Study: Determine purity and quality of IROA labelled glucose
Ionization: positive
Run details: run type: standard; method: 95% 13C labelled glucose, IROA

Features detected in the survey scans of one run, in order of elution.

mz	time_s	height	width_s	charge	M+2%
152.071	214	1.5e5	11	-	-
96.531	215	1.7e5	2	-	-
120.533	215	1.7e5	8	-	-
152.002	215	1.6e5	9	-	-
226.101	215	1.7e5	7	-	-
147.080	216	2.1e5	79	-	-
170.984	216	1.7e5	6	-	-
90.092	216	1.7e5	22	-	-
117.935	216	1.5e5	8	-	-
337.153	216	1.5e5	1	-	-
153.058	216	1.5e5	5	-	-
99.014	216	3.0e5	17	-	-
151.089	217	2.0e5	4	-	-
145.086	217	1.7e5	3	-	-
151.119	217	1.5e5	6	-	-
113.023	217	1.7e5	3	-	-
158.977	217	1.5e5	6	-	-
262.165	217	1.6e5	4	-	-
102.049	217	1.5e5	8	-	-
119.107	218	2.6e5	108	-	-
143.070	218	1.6e5	9	-	-
128.971	218	2.1e5	18	-	-
88.024	218	1.6e6	4	-	-
133.064	218	3.5e5	8	-	-
129.979	218	1.6e5	3	-	-
151.065	219	2.3e5	3	-	-
337.153	219	1.8e5	2	-	-
236.222	219	1.8e5	14	-	-
81.015	219	1.7e5	11	-	-
270.040	219	1.6e5	3	-	-
169.086	219	1.6e5	3	-	-
130.050	219	2.1e5	17	-	-
146.981	219	1.6e5	5	-	-
264.026	219	1.5e5	7	-	-
75.036	220	1.5e5	8	-	-
124.039	220	1.7e5	13	-	-
183.081	220	1.7e5	8	-	-
163.097	221	1.9e5	7	-	-
82.023	221	1.6e5	8	-	-
146.062	221	2.3e5	3	-	-
91.025	221	1.8e5	10	-	-
128.082	221	1.6e5	6	-	-
102.055	221	1.5e5	4	-	-
177.014	221	1.7e5	5	-	-
133.064	222	3.0e5	1	-	-
88.024	222	1.5e6	6	-	-
196.557	222	1.6e5	2	-	-
163.940	222	1.6e5	4	-	-
126.990	222	1.5e5	12	-	-
149.060	223	2.2e5	72	-	-
97.065	223	2.1e5	271	-	-
152.003	223	1.6e5	5	-	-
99.014	223	3.5e5	3	-	-
289.016	223	1.6e5	4	-	-
151.546	223	1.5e5	7	-	-
113.023	223	1.6e5	3	-	-
83.038	224	1.8e5	7	-	-
153.002	224	1.6e5	4	-	-
81.015	224	1.5e5	3	-	-
146.062	224	2.0e5	2	-	-
199.997	225	7.6e5	247	-	-
99.014	225	3.3e5	3	-	-
91.025	225	2.1e5	21	-	-
138.136	225	1.6e5	14	-	-
169.159	225	1.6e5	6	-	-
199.206	225	1.9e5	13	-	-
133.064	225	2.7e5	4	-	-
146.063	225	2.4e5	11	-	-
140.115	225	1.6e5	11	-	-
151.119	225	1.5e5	8	-	-
202.116	226	1.7e5	10	-	-
337.153	226	1.5e5	5	-	-
100.040	226	3.2e5	21	-	-
102.055	226	1.7e5	3	-	-
133.064	226	3.7e5	3	-	-
205.195	226	1.8e5	21	-	-
141.964	226	1.6e5	8	-	-
102.049	226	1.5e5	5	-	-
262.165	227	1.7e5	16	-	-
136.039	227	1.6e5	3	-	-
146.981	228	1.6e5	13	-	-
151.089	228	2.0e5	10	-	-
89.051	228	1.6e5	3	-	-
201.008	228	1.6e5	7	-	-
163.097	228	1.6e5	5	-	-
151.064	229	2.7e5	9	-	-
108.039	229	1.6e5	3	-	-
99.014	229	4.3e5	5	-	-
151.050	229	2.3e5	20	-	-
90.018	229	1.6e5	5	-	-
151.546	229	1.6e5	4	-	-
201.998	229	1.7e5	12	-	-
82.023	229	1.5e5	5	-	-
186.185	230	1.9e5	108	-	-
185.190	230	1.9e5	134	-	-
152.528	230	1.8e5	3	-	-
113.023	230	2.1e5	4	-	-
102.055	230	1.5e5	2	-	-
197.103	230	1.5e5	4	-	-
190.090	231	2.0e5	50	-	-
